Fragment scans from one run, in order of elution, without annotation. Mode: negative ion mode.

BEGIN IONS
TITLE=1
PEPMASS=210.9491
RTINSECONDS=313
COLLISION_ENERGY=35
61.9871 100
62.9842 3
63.9612 47
64.9690 93
92.0493 26
93.0333 4
126.9042 2
134.0273 2
136.0427 19
141.0005 40
142.0039 3
146.0965 36
148.1122 56
156.0116 20
157.0151 2
210.9494 41
END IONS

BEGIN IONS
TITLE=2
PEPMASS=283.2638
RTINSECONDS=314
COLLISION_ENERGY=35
283.2640 100
END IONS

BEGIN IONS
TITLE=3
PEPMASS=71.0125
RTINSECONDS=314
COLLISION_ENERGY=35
54.5725 2
54.6220 1
66.5539 1
66.5560 1
66.6441 1
67.0454 1
69.4525 1
69.4680 2
71.0126 100
END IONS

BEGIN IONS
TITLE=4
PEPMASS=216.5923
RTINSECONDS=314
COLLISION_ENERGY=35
64.0011 50
66.9648 100
68.9639 75
110.1157 55
124.8898 53
148.1120 82
149.1158 60
150.1189 60
163.9570 65
187.1081 66
END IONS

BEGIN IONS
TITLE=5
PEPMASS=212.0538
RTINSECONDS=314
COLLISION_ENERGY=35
63.9612 47
64.9690 100
92.0493 28
93.0333 3
134.0271 4
136.0427 21
141.0005 41
146.0965 37
148.1122 64
156.0115 21
END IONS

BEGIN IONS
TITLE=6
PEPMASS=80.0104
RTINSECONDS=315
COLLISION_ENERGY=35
53.4207 68
53.6564 75
57.0933 73
58.7015 69
58.9401 72
61.4931 65
61.9693 79
64.5660 81
69.5992 100
69.8715 72
END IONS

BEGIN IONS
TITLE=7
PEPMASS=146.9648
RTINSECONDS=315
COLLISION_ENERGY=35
61.9871 100
END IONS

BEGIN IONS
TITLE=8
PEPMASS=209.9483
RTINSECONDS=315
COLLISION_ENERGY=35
61.9871 100
141.0005 6
156.0115 5
209.9484 50
END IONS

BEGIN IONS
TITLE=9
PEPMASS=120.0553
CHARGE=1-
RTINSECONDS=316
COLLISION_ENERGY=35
58.9955 3
59.0507 3
61.9872 15
66.9612 3
77.0063 3
103.0821 3
108.8673 3
111.1042 3
120.0555 100
END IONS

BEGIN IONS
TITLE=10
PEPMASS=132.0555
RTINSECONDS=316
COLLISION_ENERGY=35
64.0181 11
65.0132 11
67.0290 59
73.8936 9
77.0133 24
81.0445 16
91.0289 100
105.0447 18
113.9927 12
132.0556 72
END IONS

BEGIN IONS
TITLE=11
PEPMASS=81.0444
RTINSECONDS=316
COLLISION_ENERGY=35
64.0180 6
65.0133 18
81.0445 100
END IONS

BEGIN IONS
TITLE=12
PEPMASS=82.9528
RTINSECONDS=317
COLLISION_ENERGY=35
66.9580 5
82.9529 100
END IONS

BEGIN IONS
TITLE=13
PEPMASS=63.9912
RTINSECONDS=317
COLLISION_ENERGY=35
63.9612 1
63.9913 100
END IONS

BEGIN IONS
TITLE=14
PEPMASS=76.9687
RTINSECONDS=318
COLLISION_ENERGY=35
59.9660 3
59.9840 3
76.9688 100
END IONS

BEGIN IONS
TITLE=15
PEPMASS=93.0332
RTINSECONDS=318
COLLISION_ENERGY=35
59.9661 2
65.0133 2
65.0385 2
65.9973 2
66.0337 1
73.0103 3
74.9895 17
75.9610 2
76.9687 2
82.9958 1
93.0333 100
END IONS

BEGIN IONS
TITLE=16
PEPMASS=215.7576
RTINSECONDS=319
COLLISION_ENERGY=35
65.9569 10
66.9648 22
67.9561 10
68.9640 11
68.9691 15
74.0124 8
92.0493 8
126.9039 100
144.0081 70
146.0964 17
148.1028 9
148.1121 21
196.9241 8
END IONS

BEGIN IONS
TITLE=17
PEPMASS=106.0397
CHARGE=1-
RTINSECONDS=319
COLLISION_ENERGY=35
59.9953 2
61.8854 1
64.0180 10
65.0133 12
106.0399 100
END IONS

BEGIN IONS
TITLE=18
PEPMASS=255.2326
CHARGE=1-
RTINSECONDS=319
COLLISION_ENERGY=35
255.2327 100
END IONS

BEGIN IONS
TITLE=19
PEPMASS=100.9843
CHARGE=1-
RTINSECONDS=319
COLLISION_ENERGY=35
56.9945 100
58.0286 27
60.9919 35
63.0226 12
78.8852 11
82.9805 10
END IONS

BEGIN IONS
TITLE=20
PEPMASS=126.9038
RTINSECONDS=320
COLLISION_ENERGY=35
126.9039 100
END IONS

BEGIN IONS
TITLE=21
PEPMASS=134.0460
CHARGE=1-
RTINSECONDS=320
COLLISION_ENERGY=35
65.0133 1
92.0241 4
107.0351 19
134.0461 100
END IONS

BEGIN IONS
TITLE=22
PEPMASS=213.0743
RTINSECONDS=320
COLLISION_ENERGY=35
63.9612 10
64.9690 21
65.9684 1
66.9648 1
92.0493 3
93.0527 3
94.0367 1
136.0427 3
137.0462 2
141.0005 4
142.0041 4
146.0966 1
147.0998 7
148.1121 1
149.1155 13
156.0115 1
157.0153 2
213.0780 100
END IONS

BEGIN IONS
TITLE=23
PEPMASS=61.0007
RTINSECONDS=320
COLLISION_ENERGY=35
60.9918 100
END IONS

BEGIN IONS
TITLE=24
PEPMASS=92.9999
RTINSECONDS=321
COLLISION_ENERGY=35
59.9660 3
65.0133 3
65.0385 2
65.9974 3
73.0102 6
74.9895 27
75.9610 3
76.9688 4
89.9152 1
93.0001 100
END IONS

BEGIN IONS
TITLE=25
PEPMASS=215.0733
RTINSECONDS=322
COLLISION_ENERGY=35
64.9690 1
65.9570 11
66.9648 23
86.9980 1
92.0492 2
93.0526 3
95.9234 1
126.9037 2
138.0385 3
139.0417 1
142.9963 4
143.9997 5
144.0080 4
147.0997 8
149.1154 12
158.0074 1
159.0106 2
171.0188 1
171.1012 1
172.0032 1
215.0735 100
END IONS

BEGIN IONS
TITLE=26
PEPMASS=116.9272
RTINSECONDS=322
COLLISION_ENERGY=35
57.0334 1
71.0489 1
73.0282 1
90.0086 1
99.9245 17
116.9273 100
END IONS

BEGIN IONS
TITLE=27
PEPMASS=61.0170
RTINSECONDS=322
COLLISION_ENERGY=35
60.9919 100
END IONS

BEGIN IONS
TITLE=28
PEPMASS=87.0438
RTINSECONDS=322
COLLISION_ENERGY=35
50.9209 3
52.9563 3
87.0439 100
END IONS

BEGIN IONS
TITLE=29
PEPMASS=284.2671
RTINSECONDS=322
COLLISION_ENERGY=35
61.9871 2
69.9557 1
102.9437 1
130.8809 1
159.1187 1
162.0387 1
220.1000 1
229.0936 1
248.7981 1
269.3064 1
284.2675 100
END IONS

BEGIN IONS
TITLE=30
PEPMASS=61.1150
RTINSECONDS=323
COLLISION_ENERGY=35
60.9918 100
END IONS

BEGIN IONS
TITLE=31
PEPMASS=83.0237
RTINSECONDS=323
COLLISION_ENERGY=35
66.9580 25
83.0238 100
END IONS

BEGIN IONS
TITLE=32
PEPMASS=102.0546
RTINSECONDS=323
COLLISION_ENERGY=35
61.9390 5
61.9871 49
67.0277 5
73.0282 83
102.0547 100
END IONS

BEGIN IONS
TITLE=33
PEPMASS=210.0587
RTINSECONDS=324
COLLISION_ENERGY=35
61.9871 100
141.0004 8
156.0115 7
210.0588 11
END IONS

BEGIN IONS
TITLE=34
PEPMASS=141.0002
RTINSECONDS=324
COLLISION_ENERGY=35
50.9276 8
63.9612 58
74.9925 100
93.0333 11
103.0431 9
141.0007 58
END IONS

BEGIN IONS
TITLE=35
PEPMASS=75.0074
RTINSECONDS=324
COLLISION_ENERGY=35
55.5456 3
56.7407 4
59.9660 40
61.6755 3
67.1342 3
72.9831 3
75.0075 100
END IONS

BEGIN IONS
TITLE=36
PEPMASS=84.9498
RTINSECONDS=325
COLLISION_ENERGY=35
68.9550 4
84.9499 100
END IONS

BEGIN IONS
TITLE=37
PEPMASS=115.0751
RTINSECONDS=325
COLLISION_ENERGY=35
52.9239 3
59.0126 32
66.9651 4
71.0126 10
71.0490 15
73.0396 7
97.9302 8
115.0752 100
END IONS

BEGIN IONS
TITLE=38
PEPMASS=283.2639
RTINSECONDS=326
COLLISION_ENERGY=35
283.2641 100
END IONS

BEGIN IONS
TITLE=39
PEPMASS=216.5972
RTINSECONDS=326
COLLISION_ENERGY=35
129.0618 61
144.0077 100
162.8858 60
END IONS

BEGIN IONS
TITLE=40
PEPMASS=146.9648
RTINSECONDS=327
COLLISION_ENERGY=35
61.9871 100
END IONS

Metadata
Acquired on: Q Exactive
Sample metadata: run type: pooled QC; method: HILIC negative mode DDA; chromatography: HILIC; SeQuant ZIC- pHILIC (150 x 2.1mm,5um); material: Marine particulate matter
Study: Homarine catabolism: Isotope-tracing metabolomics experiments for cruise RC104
